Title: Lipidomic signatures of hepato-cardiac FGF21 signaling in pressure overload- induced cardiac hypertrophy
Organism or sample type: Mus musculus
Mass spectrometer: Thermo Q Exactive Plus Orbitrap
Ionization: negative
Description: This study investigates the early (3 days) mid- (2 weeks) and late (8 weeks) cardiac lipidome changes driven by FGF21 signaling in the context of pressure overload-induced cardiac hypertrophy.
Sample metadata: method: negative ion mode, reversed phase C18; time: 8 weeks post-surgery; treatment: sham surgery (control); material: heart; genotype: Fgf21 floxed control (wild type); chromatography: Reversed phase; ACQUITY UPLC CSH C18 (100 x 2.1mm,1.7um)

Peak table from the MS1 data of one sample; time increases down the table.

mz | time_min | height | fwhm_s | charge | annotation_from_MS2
244.8229 | 3.73 | 8.1e5 | 111 | - |
243.8241 | 3.73 | 7.6e5 | 111 | - |
217.8777 | 3.73 | 4.6e5 | 46 | - |
187.8878 | 3.73 | 4.5e5 | 66 | - |
769.5036 | 3.96 | 1.5e6 | 6 | 1 | PG 36:4, C42H75O10P [M-H]-
896.5463 | 4.03 | 1.0e6 | 6 | 1 | PC 42:11, C50H78NO8P [M+HCOO]-
336.8563 | 4.04 | 6.1e5 | 111 | - |
245.8242 | 4.04 | 4.7e5 | 111 | - |
188.8867 | 4.08 | 4.8e5 | 18 | - |
199.8502 | 4.10 | 7.7e5 | 20 | - |
242.8234 | 4.15 | 4.4e5 | 112 | - |
872.5461 | 4.20 | 4.3e6 | 6 | 1 | PC 40:9, C48H78NO8P [M+HCOO]-
808.4935 | 4.23 | 6.0e5 | 6 | 1 | PE 42:11, C47H72NO8P [M-H]-
857.5195 | 4.27 | 4.4e5 | 5 | 1 | PI 36:4, C45H79O13P [M-H]-
156.8936 | 4.28 | 6.2e5 | 43 | - |
819.5195 | 4.31 | 1.5e6 | 6 | 1 | PG 40:7, C46H77O10P [M-H]-
240.8251 | 4.32 | 6.8e5 | 111 | - |
199.8502 | 4.35 | 7.7e5 | 14 | - |
156.8936 | 4.41 | 6.0e5 | 3 | - |
784.4936 | 4.43 | 8.2e6 | 5 | 1 | PE 40:9, C45H72NO8P [M-H]-
922.5620 | 4.43 | 6.9e6 | 6 | 1 | PC 44:12, C52H80NO8P [M+HCOO]-
844.5144 | 4.43 | 7.5e5 | 6 | 1 |
158.0811 | 4.43 | 4.4e5 | 168 | - |
204.9396 | 4.44 | 4.6e5 | 40 | - |
848.5459 | 4.48 | 2.3e6 | 7 | 1 | C46H78NO8P [M+HCOO]-
898.5620 | 4.48 | 4.6e5 | 7 | 1 | PC 42:10, C50H80NO8P [M+HCOO]-
822.5305 | 4.56 | 3.7e6 | 6 | 1 |
881.5199 | 4.56 | 1.4e6 | 6 | 1 |
199.8502 | 4.59 | 7.2e5 | 4 | - |
769.5035 | 4.61 | 5.4e5 | 6 | 1 | PG 36:4, C42H75O10P [M-H]-
824.5462 | 4.64 | 3.1e6 | 6 | 1 | PC 36:5, C44H78NO8P [M+HCOO]-
834.5093 | 4.67 | 2.0e6 | 5 | 1 | PE 44:12, C49H74NO8P [M-H]-
745.5513 | 4.69 | 2.4e6 | 6 | 1 | SM 34:2;O2, C39H77N2O6P [M+HCOO]-
898.5618 | 4.71 | 4.5e6 | 6 | 1 | PC 42:10, C50H80NO8P [M+HCOO]-
158.0810 | 4.71 | 4.6e5 | 23 | - |
859.5884 | 4.71 | 4.6e5 | 16 | - |
771.5191 | 4.73 | 8.1e5 | 6 | 1 |
810.5093 | 4.73 | 6.5e5 | 5 | 1 | PE 42:10, C47H74NO8P [M-H]-
760.4932 | 4.75 | 8.2e5 | 7 | 1 | C43H71NO8P-
848.5458 | 4.78 | 8.7e6 | 11 | 1 | PC 38:7, C46H78NO8P [M+HCOO]-
924.5775 | 4.80 | 1.8e6 | 6 | 1 | PC 44:11, C52H82NO8P [M+HCOO]-
734.4776 | 4.83 | 8.4e5 | 5 | 1 | C41H70NO8P [M-H]-
857.5196 | 4.86 | 2.9e6 | 5 | 1 |
159.8927 | 4.90 | 7.1e5 | 221 | - |
158.8919 | 4.92 | 5.2e5 | 218 | - |
190.8874 | 4.93 | 1.1e6 | 38 | - |
156.8936 | 4.93 | 8.4e5 | 32 | - |
793.5031 | 4.93 | 7.6e5 | 7 | 1 | PG 38:6, C44H75O10P [M-H]-
204.9396 | 4.93 | 7.0e5 | 43 | - |
188.8866 | 4.93 | 6.9e5 | 58 | - |
184.8887 | 4.93 | 6.9e5 | 27 | - |
161.8844 | 4.93 | 6.3e5 | 43 | - |
164.8943 | 4.93 | 5.7e5 | 62 | - |
201.9399 | 4.93 | 5.6e5 | 18 | - |
198.9409 | 4.93 | 5.3e5 | 12 | - |
874.5612 | 4.95 | 1.1e8 | 6 | 1 |
768.4978 | 4.95 | 9.6e5 | 5 | 1 |
814.5400 | 4.95 | 9.5e5 | 6 | 1 |
159.8926 | 4.95 | 8.6e5 | 21 | - |
161.8928 | 4.95 | 4.9e5 | 52 | - |
988.5381 | 4.95 | 4.7e5 | 8 | 1 |
202.9388 | 4.96 | 5.4e5 | 23 | - |
760.4928 | 4.99 | 6.8e6 | 7 | 1 | PE 38:7, C43H72NO8P [M-H]-
810.5087 | 4.99 | 2.0e6 | 7 | 1 | PE 42:10, C47H74NO8P [M-H]-
883.5345 | 4.99 | 1.6e6 | 7 | 1 |
833.5194 | 5.03 | 1.1e6 | 6 | 1 |
848.5457 | 5.06 | 2.1e6 | 8 | 1 |
774.5298 | 5.06 | 8.8e5 | 9 | 1 | PC 32:2, C40H76NO8P [M+HCOO]-
836.5247 | 5.09 | 5.5e5 | 5 | 1 | PE 44:11, C49H76NO8P [M-H]-
733.5512 | 5.13 | 1.2e6 | 7 | 1 | SM 33:1;O2, C38H77N2O6P [M+HCOO]-
200.8580 | 5.15 | 8.3e5 | 13 | - |
243.8992 | 5.15 | 5.4e5 | 7 | - |
242.9056 | 5.15 | 4.3e5 | 11 | - |
836.5455 | 5.17 | 6.7e6 | 7 | 1 | PC 37:6, C45H78NO8P [M+HCOO]-
859.5351 | 5.17 | 1.2e6 | 7 | 1 |
820.5141 | 5.21 | 2.7e6 | 8 | 1 |
769.5031 | 5.25 | 5.3e5 | 7 | 1 | PG 36:4, C42H75O10P [M-H]-
786.5089 | 5.27 | 7.7e7 | 7 | 1 |
886.4338 | 5.27 | 4.0e6 | 5 | 1 |
964.3892 | 5.27 | 1.2e6 | 5 | 1 |
962.3891 | 5.27 | 9.2e5 | 5 | 1 |
961.3891 | 5.27 | 8.9e5 | 5 | - |
958.3902 | 5.27 | 5.2e5 | 5 | 1 |
180.8584 | 5.28 | 4.5e5 | 8 | - |
850.5610 | 5.31 | 1.5e7 | 8 | 1 |
900.5769 | 5.31 | 1.6e6 | 9 | 1 | PC 42:9, C50H82NO8P [M+HCOO]-
824.5456 | 5.32 | 2.9e6 | 9 | 1 | PC 36:5, C44H78NO8P [M+HCOO]-
935.4380 | 5.32 | 6.0e5 | 10 | 1 |
800.5454 | 5.35 | 2.1e6 | 23 | 1 | PC 34:3, C42H78NO8P [M+HCOO]-
846.5298 | 5.35 | 1.5e6 | 9 | 1 | C45H78NNaO10P-
736.4931 | 5.35 | 9.1e5 | 6 | 1 |
156.8936 | 5.35 | 5.7e5 | 3 | - |
876.5771 | 5.39 | 4.7e6 | 7 | 1 | PC 40:7, C48H82NO8P [M+HCOO]-
862.5613 | 5.39 | 2.2e6 | 9 | 1 | PC 39:7, C47H80NO8P [M+HCOO]-
760.4930 | 5.39 | 1.1e6 | 6 | 1 |
159.8926 | 5.39 | 5.0e5 | 5 | - |
718.4826 | 5.42 | 8.8e5 | 6 | 1 | C41H69NO7P-
859.5882 | 5.42 | 5.0e5 | 29 | - |
156.8936 | 5.42 | 4.9e5 | 7 | - |
200.8580 | 5.43 | 9.5e5 | 6 | - |
